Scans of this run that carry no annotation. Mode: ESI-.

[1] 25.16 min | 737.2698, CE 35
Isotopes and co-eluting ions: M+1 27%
{397.1646, 100}
{295.1050, 7}
{691.0661, 4}
{430.1381, 4}
{669.2483, 2}

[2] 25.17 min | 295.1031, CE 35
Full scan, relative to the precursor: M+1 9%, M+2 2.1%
{118.8596, 100}
{88.9540, 90}
{112.9807, 66}
{100.9006, 66}
{119.9714, 58}
{113.9986, 45}
{144.0280, 40}
{101.9698, 35}
{143.1412, 33}
{178.9846, 31}
{179.8266, 30}
{250.1543, 28}
{133.0007, 25}
{131.0232, 21}
{89.9353, 19}
{161.9713, 18}
{132.0376, 14}
{161.1167, 12}
{149.0296, 10}
{94.9440, 9}
{249.2260, 8}
{134.1072, 7}
{125.8896, 6}
{206.2131, 5}
{87.0605, 5}
{95.9389, 5}
{149.9921, 4}
{114.9390, 4}
{182.1308, 4}
{237.9565, 3}

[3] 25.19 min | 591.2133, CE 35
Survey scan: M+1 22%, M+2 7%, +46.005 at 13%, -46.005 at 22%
{295.1105, 100}
{501.1493, 44}
{573.1134, 41}
{476.3041, 22}
{281.2221, 21}
{490.1754, 15}
{341.0682, 14}
{481.4908, 14}
{414.3622, 12}
{419.1884, 11}
{547.3621, 10}
{457.5517, 9}
{463.2164, 8}
{561.0724, 8}
{443.7419, 7}
{543.2465, 7}
{506.7942, 6}
{518.8298, 6}
{449.0351, 6}
{456.2278, 6}
{413.1909, 5}
{513.4908, 5}
{509.3804, 5}
{539.2339, 5}
{344.2596, 4}
{426.1391, 4}
{529.5526, 4}
{375.2703, 3}
{291.2025, 3}
{427.1796, 2}

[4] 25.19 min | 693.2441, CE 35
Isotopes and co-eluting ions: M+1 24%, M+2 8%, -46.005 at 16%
{397.2592, 100}
{675.4116, 18}
{295.2773, 10}
{641.4653, 8}
{611.4103, 5}
{621.6252, 4}
{545.1780, 4}
{647.1773, 4}
{495.2647, 3}
{556.4506, 3}
{575.5086, 2}

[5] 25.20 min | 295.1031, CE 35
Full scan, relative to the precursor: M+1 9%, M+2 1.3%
{112.9538, 100}
{118.9171, 89}
{100.9588, 64}
{114.0400, 59}
{143.9983, 57}
{88.9681, 46}
{102.0268, 44}
{143.0693, 42}
{132.9979, 40}
{119.9963, 39}
{250.1359, 36}
{130.9048, 32}
{180.0764, 28}
{179.1376, 21}
{89.9986, 20}
{131.9158, 18}
{149.9428, 14}
{149.0244, 13}
{162.0615, 12}
{161.2053, 8}
{125.0538, 7}
{125.8894, 6}
{85.9303, 6}
{182.0746, 5}
{84.9170, 4}
{237.1206, 4}
{87.0062, 4}
{106.9481, 3}
{234.2730, 3}
{114.9679, 3}
{277.8758, 3}
{116.0684, 3}
{251.9828, 2}

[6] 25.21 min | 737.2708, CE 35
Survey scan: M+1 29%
{397.3627, 100}
{674.5618, 19}
{663.4643, 17}
{633.4716, 7}
{598.4678, 6}
{515.3914, 6}
{575.6250, 5}
{573.8589, 5}
{372.2696, 4}
{531.0548, 4}
{295.2810, 4}
{573.0880, 4}
{693.5204, 4}

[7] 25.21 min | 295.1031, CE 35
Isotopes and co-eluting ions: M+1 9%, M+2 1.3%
{251.1633, 100}
{113.0412, 4}
{279.1389, 4}
{161.0580, 4}
{118.9487, 3}
{88.9598, 3}
{114.9263, 3}
{100.9832, 3}
{120.9021, 2}

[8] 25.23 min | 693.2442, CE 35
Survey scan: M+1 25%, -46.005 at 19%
{397.2644, 100}
{295.1929, 6}
{675.3521, 6}
{396.2946, 2}
{576.7202, 2}

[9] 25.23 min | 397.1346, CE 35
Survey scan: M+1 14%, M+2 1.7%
{221.0576, 100}
{379.1978, 81}
{337.1297, 59}
{380.2881, 51}
{236.0815, 37}
{174.9425, 37}
{338.1730, 36}
{156.9399, 34}
{222.0844, 32}
{335.1479, 31}
{336.1367, 20}
{112.9028, 18}
{161.0497, 17}
{176.0192, 11}
{361.2699, 10}
{162.0223, 8}
{362.1612, 8}
{129.1006, 7}
{279.0520, 5}
{113.9389, 5}
{317.1624, 5}
{158.0652, 4}
{261.1205, 4}
{262.1509, 3}
{352.0795, 3}
{154.9743, 3}
{158.9177, 3}
{142.9933, 3}
{321.3110, 2}
{191.0598, 2}
{114.9113, 2}
{353.3023, 2}
{129.9887, 2}
{182.9404, 2}
{291.2000, 2}
{130.8969, 2}

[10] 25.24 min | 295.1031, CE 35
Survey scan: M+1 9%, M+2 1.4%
{251.1393, 100}
{112.9511, 3}
{118.9182, 3}
{100.9841, 3}
{144.0267, 3}
{135.0439, 2}
{205.0279, 2}
{160.9192, 2}
{142.9006, 2}

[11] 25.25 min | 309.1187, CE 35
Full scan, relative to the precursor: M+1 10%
{217.1801, 100}
{145.9952, 60}
{245.1812, 35}
{128.9920, 34}
{147.0869, 31}
{263.1986, 30}
{243.0550, 29}
{291.1063, 23}
{143.0376, 19}
{100.9779, 16}
{178.9696, 15}
{112.9709, 12}
{249.0883, 9}
{118.9689, 9}
{273.3107, 7}
{130.8807, 5}
{161.1317, 4}
{158.9543, 3}
{227.1313, 3}
{289.0835, 2}
{189.2151, 2}

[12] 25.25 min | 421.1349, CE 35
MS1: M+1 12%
{375.0433, 100}
{357.0394, 8}
{377.1195, 5}
{215.0621, 3}
{327.1104, 3}
{337.0349, 2}

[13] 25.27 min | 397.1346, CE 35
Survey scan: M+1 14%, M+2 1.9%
{380.2012, 100}
{221.1480, 73}
{338.1572, 72}
{379.2266, 68}
{222.1421, 54}
{337.1949, 52}
{175.0237, 38}
{336.2423, 34}
{113.0055, 32}
{236.0918, 25}
{335.2104, 21}
{175.9716, 20}
{161.0248, 19}
{156.9466, 18}
{114.0073, 16}
{157.9660, 14}
{162.0966, 12}
{362.3515, 10}
{361.2076, 6}
{279.2606, 6}
{174.1089, 5}
{262.1393, 5}
{128.9276, 4}
{292.2420, 4}
{317.3190, 4}
{318.2469, 4}
{117.1185, 4}
{280.1558, 4}
{177.1879, 4}
{159.8166, 4}
{354.2224, 3}
{136.9573, 3}
{263.2596, 3}
{352.7852, 3}
{203.0355, 3}
{159.0420, 3}

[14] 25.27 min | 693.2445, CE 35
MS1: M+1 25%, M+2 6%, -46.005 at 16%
{398.1892, 100}
{397.3151, 81}
{295.2343, 15}
{516.5054, 6}
{676.2553, 6}
{616.1729, 5}
{379.9467, 4}
{360.3396, 3}
{596.1025, 3}
{621.9549, 2}

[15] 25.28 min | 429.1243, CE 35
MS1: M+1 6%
{383.1742, 100}
{339.1140, 3}

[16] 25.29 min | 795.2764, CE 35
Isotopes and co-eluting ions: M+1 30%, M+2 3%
{397.2181, 100}
{751.4228, 6}

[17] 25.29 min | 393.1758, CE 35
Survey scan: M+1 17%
{347.2208, 100}
{295.1509, 37}
{309.3395, 31}
{349.2569, 21}
{269.0475, 18}
{278.8369, 17}
{273.1336, 9}
{331.2333, 9}
{348.3348, 7}
{329.1382, 7}
{305.2037, 6}
{290.3337, 6}
{357.2410, 6}
{239.0272, 6}
{301.9650, 5}
{373.0822, 4}
{361.1373, 4}
{253.2008, 4}
{213.1863, 4}
{375.1236, 3}
{324.8157, 3}
{350.1038, 3}
{274.2130, 3}
{171.9089, 3}
{227.0754, 3}
{304.2023, 2}

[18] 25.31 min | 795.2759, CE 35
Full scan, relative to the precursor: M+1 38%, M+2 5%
{397.2728, 100}
{731.2214, 3}

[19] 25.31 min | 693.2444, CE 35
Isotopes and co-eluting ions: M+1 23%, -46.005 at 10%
{398.2443, 100}
{397.2666, 38}
{676.1756, 10}
{296.3098, 8}
{449.3884, 5}
{649.9361, 4}
{560.2929, 4}
{539.2758, 4}
{559.2084, 4}
{532.0557, 3}
{294.8600, 2}
{465.2574, 2}

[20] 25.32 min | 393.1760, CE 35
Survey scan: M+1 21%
{347.1769, 100}
{295.1429, 48}
{309.2690, 28}
{278.1520, 16}
{227.9428, 11}
{178.7808, 11}
{253.1318, 10}
{279.0602, 10}
{223.2758, 9}
{349.2713, 8}
{161.1311, 8}
{304.2090, 8}
{172.0013, 7}
{375.1184, 6}
{351.2263, 6}
{227.2028, 6}
{234.8324, 6}
{248.1050, 6}
{321.0426, 5}
{180.7805, 5}
{220.9992, 5}
{268.8120, 4}
{199.2282, 4}
{207.1426, 4}
{250.9568, 4}
{306.0166, 4}
{350.1172, 3}
{273.2493, 3}
{259.1171, 3}
{276.9034, 3}
{307.2324, 3}
{156.9886, 3}
{330.3433, 3}

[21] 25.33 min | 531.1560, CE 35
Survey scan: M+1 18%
{513.2631, 100}
{369.2261, 67}
{495.3878, 59}
{487.2704, 56}
{383.1861, 49}
{512.2675, 33}
{459.3399, 21}
{392.0552, 19}
{337.2388, 18}
{294.0900, 15}
{191.1734, 14}
{415.3733, 13}
{485.3760, 11}
{494.7325, 8}
{197.0045, 7}
{375.1848, 6}
{413.2202, 6}
{347.1058, 6}
{397.4188, 5}
{175.0909, 5}
{303.1469, 5}
{368.3970, 3}
{476.5248, 2}

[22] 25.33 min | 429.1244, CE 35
{383.2859, 100}

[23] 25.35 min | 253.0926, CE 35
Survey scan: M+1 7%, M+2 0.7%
{207.1631, 100}
{161.0716, 3}

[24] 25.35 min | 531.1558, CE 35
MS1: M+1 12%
{369.2648, 100}
{495.2724, 80}
{513.3316, 41}
{486.9334, 32}
{413.2605, 17}
{245.0938, 17}
{308.3333, 16}
{457.1671, 16}
{496.4600, 16}
{341.1255, 15}
{356.0134, 13}
{411.3318, 11}
{511.3113, 10}
{366.2571, 9}
{397.0202, 9}
{263.2927, 8}
{421.2114, 7}
{220.8628, 6}
{405.0533, 6}
{485.7952, 5}
{470.7953, 5}
{298.3649, 5}
{333.3542, 4}
{271.0799, 4}
{286.1364, 4}
{306.2906, 4}
{501.2773, 3}
{354.2178, 3}
{402.2812, 3}
{365.3433, 2}

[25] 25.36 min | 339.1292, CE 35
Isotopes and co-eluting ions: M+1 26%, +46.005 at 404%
{207.1270, 100}
{293.0507, 17}
{160.9220, 9}
{235.0697, 3}
{112.8909, 2}

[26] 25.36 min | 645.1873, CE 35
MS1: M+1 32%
{587.4730, 100}
{601.3299, 88}
{397.3200, 44}
{513.2916, 26}
{298.2770, 24}
{630.0204, 23}
{628.6760, 23}
{351.1829, 22}
{421.1938, 20}
{569.2552, 18}
{295.2349, 17}
{615.3373, 16}
{297.2338, 16}
{605.6916, 15}
{265.2834, 12}
{558.4413, 12}
{349.1480, 11}
{514.0558, 10}
{342.2727, 8}
{423.3245, 7}
{604.2736, 7}
{555.2054, 7}
{379.1494, 7}
{363.2230, 7}
{586.3163, 7}
{219.2565, 6}
{549.3530, 6}
{398.2555, 4}
{455.1841, 4}
{339.0615, 4}
{511.2791, 3}
{441.2141, 2}

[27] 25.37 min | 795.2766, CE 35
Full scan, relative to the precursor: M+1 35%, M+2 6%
{398.2705, 100}
{397.2703, 49}
{737.0629, 9}
{500.1448, 8}
{616.5020, 8}
{648.8755, 8}
{590.3300, 4}
{545.9055, 4}
{729.9456, 4}
{596.2354, 4}

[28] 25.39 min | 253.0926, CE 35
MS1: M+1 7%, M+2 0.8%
{207.0757, 100}
{234.9800, 3}

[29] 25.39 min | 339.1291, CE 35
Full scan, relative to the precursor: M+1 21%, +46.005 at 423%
{207.0531, 100}
{293.2427, 15}
{161.0340, 6}
{321.2598, 3}

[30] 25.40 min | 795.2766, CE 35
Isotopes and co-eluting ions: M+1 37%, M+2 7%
{398.2271, 100}
{397.2197, 67}
{639.8152, 8}
{469.5192, 7}
{399.4332, 4}
{460.1951, 3}
{596.4238, 3}
{615.3864, 3}
{766.0800, 3}
{632.0765, 2}

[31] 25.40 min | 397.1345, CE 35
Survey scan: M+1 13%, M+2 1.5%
{381.2031, 100}
{353.2076, 82}
{339.2425, 40}
{221.0827, 34}
{223.2173, 33}
{380.4206, 26}
{222.0839, 25}
{337.2574, 21}
{355.0760, 15}
{176.8905, 13}
{284.3398, 12}
{363.2660, 12}
{112.9945, 11}
{161.1211, 9}
{174.8864, 9}
{131.9742, 9}
{237.1157, 8}
{336.2748, 7}
{156.9756, 6}
{319.1432, 6}
{173.0594, 6}
{176.0038, 6}
{129.1441, 5}
{279.1675, 5}
{335.0508, 5}
{158.9638, 5}
{372.7599, 4}
{158.0697, 4}
{379.0689, 4}
{309.9787, 4}
{358.3511, 3}
{187.0653, 3}
{162.0474, 3}
{323.2882, 3}
{236.0182, 3}
{248.8838, 3}

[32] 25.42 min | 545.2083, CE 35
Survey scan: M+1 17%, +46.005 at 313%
{527.4600, 100}
{461.3938, 58}
{499.0738, 41}
{205.1005, 29}
{424.1628, 27}
{397.1468, 26}
{334.2845, 25}
{442.2748, 23}
{525.3464, 21}
{409.3328, 19}
{516.3354, 18}
{271.9995, 17}
{505.7851, 17}
{383.2744, 16}
{160.8915, 13}
{175.1391, 12}
{390.2437, 12}
{357.0808, 11}
{455.4860, 8}
{300.9694, 8}
{243.8683, 7}
{335.1727, 6}
{295.2611, 4}
{241.1668, 4}
{500.2571, 4}

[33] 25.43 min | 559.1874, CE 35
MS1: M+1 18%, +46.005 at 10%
{513.3107, 100}
{397.1440, 16}
{541.1870, 14}
{514.1808, 8}
{540.1722, 8}
{474.9564, 7}
{421.4949, 6}
{481.2953, 6}
{496.5008, 5}
{294.9595, 4}
{349.1275, 4}
{444.3421, 4}
{335.0738, 4}
{515.2291, 4}
{430.2156, 4}
{461.1110, 4}
{272.0811, 3}
{398.3006, 3}
{516.3080, 3}
{517.5526, 2}
{302.1924, 2}
{407.1797, 2}
{507.3126, 2}

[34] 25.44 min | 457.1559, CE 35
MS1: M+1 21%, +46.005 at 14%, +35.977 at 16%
{411.1035, 100}
{295.1800, 11}
{439.1927, 9}
{311.1329, 7}
{351.1667, 5}
{341.1937, 5}
{412.3152, 4}
{342.8373, 3}
{369.1519, 3}
{365.1248, 2}
{367.0237, 2}

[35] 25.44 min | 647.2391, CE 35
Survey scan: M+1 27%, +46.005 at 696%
{629.1711, 100}
{562.6750, 76}
{545.2897, 65}
{337.1954, 46}
{602.9457, 43}
{472.8928, 42}
{407.8575, 41}
{455.2451, 40}
{381.3749, 38}
{630.2969, 38}
{511.1588, 33}
{463.2817, 30}
{351.4019, 29}
{361.1634, 27}
{295.3198, 26}
{397.4620, 26}
{586.6810, 26}
{529.4942, 25}
{569.4138, 25}
{415.3583, 22}
{515.3875, 21}
{243.1844, 20}
{611.5093, 19}
{309.0974, 19}
{340.1044, 18}
{427.2931, 17}
{282.1955, 16}
{587.5403, 14}
{485.2000, 13}
{471.3349, 13}
{549.3152, 13}
{409.3887, 13}
{376.1827, 13}
{605.6628, 12}
{253.9916, 11}
{554.8527, 11}

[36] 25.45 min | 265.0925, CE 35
{102.9682, 100}
{178.9618, 59}
{112.9647, 48}
{118.9851, 37}
{88.9720, 36}
{142.9623, 33}
{100.9106, 31}
{161.0377, 18}
{144.9633, 15}
{177.0943, 11}
{84.8788, 8}
{124.9347, 8}
{205.0542, 7}
{130.9443, 6}
{219.2099, 6}
{246.9419, 5}
{86.9425, 4}
{153.1077, 4}
{162.0834, 3}
{221.2368, 2}

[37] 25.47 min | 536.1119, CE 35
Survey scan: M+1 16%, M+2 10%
{470.2278, 100}
{518.1516, 86}
{502.2453, 63}
{373.1357, 42}
{341.2296, 38}
{452.2717, 36}
{407.2308, 28}
{484.1592, 25}
{254.0732, 16}
{383.2191, 15}
{323.0186, 13}
{435.2770, 12}
{426.2731, 10}
{458.2155, 9}
{197.0388, 8}
{320.0863, 7}
{389.1666, 6}
{272.1532, 6}
{500.0308, 5}
{461.2095, 5}
{408.2727, 5}
{440.2470, 5}
{357.2681, 4}
{474.1819, 4}
{433.1647, 4}
{344.1724, 4}
{492.3842, 4}
{401.2103, 3}
{395.2956, 3}
{449.0704, 3}
{288.0252, 3}
{434.2802, 3}
{252.1691, 3}
{466.1561, 3}
{178.9964, 3}
{424.3177, 3}

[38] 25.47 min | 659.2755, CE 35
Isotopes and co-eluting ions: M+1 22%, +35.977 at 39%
{295.1606, 100}
{641.2458, 76}
{423.3960, 39}
{325.2270, 39}
{329.1727, 35}
{451.9192, 32}
{320.0385, 24}
{642.7023, 23}
{613.4243, 20}
{298.2713, 17}
{594.9247, 16}
{341.2734, 15}
{337.1714, 13}
{236.0659, 13}
{615.3616, 12}
{226.0270, 10}
{559.1411, 9}
{386.2666, 9}
{539.3430, 8}
{363.3167, 8}
{308.3095, 8}
{526.3848, 7}
{334.2306, 7}
{319.1594, 7}
{554.3724, 7}
{570.5661, 6}
{348.9757, 5}
{575.0478, 5}
{413.1873, 4}
{563.5510, 4}
{317.1406, 4}
{530.4617, 4}

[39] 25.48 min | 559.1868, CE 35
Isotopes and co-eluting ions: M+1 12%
{513.2148, 100}
{541.3787, 13}
{540.2982, 12}
{397.2989, 7}
{542.2061, 7}
{463.2394, 6}
{413.1144, 5}
{421.4033, 5}
{523.2252, 5}
{481.3191, 5}
{467.3914, 5}
{396.3881, 5}
{529.3458, 4}
{453.3716, 4}
{221.2158, 3}
{514.8907, 3}
{249.0034, 3}
{475.3314, 3}
{377.3496, 3}
{441.4462, 3}
{527.4188, 3}
{288.2358, 3}
{271.3057, 3}
{499.2139, 2}
{383.1199, 2}
{165.1425, 2}
{419.2545, 2}

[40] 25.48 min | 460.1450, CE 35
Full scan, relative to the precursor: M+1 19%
{193.0126, 100}
{337.2000, 83}
{397.3202, 57}
{355.1650, 33}
{413.3582, 24}
{414.3940, 15}
{442.3119, 14}
{173.0624, 13}
{400.0440, 12}
{174.9697, 10}
{415.8019, 9}
{441.3528, 9}
{157.0924, 8}
{396.7152, 7}
{305.8510, 6}
{235.0641, 5}
{277.1042, 5}
{236.9241, 4}
{217.2095, 4}
{424.2095, 4}
{232.8209, 4}
{372.9655, 4}
{298.2073, 3}
{339.0813, 3}
{416.4872, 3}
{297.1020, 3}
{191.1292, 3}
{387.9307, 3}
{344.2498, 3}
{370.0695, 3}
{281.1118, 2}

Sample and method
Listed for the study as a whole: Petroselinum crispum, blank sample
MS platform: LTQ-FT (Thermo Fisher Scientific)
This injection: treatment: cultivation shelf grown; cultivar: Paramount; organism: Petroselinum crispum; tissue: shoot
Project: LC-MS analysis of parsley
Repository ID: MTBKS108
